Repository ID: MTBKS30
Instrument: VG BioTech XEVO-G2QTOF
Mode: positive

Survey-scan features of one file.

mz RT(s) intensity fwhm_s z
753.322 276 6.0e2 1 1
575.278 276 7.7e2 1 -
444.314 276 9.0e2 1 -
167.070 276 6.9e2 3 -
547.207 277 1.3e3 1 1
404.187 277 1.1e3 2 1
451.247 277 1.0e3 3 -
608.785 277 5.7e2 1 -
277.633 277 7.2e2 2 -
269.140 277 6.6e2 1 -
608.797 277 5.8e2 1 -
593.293 277 1.8e3 2 -
956.436 277 1.4e3 1 1
366.176 278 1.6e3 2 1
295.117 278 1.3e3 3 -
127.039 278 1.1e3 3 -
404.192 278 1.0e3 1 -
286.637 278 8.9e2 3 -
574.269 278 7.2e2 2 -
269.136 278 7.0e2 2 -
209.117 278 6.6e2 2 -
313.127 278 1.5e3 3 -
423.253 278 1.3e3 3 -
231.050 278 1.2e3 3 -
331.137 278 8.6e2 3 -
956.405 278 5.8e2 1 -
423.206 278 8.1e2 1 -
916.376 278 5.7e2 2 -
576.291 279 7.4e2 1 1
810.353 279 6.6e2 3 -
611.289 279 6.1e2 1 -
407.294 279 1.6e3 2 -
567.223 279 1.3e3 2 1
485.216 279 6.1e2 1 -
425.304 279 2.0e3 2 1
947.486 279 1.4e3 2 -
786.437 279 9.4e2 2 -
407.304 279 6.7e2 1 -
567.227 279 1.5e3 5 1
441.284 279 5.9e2 1 -
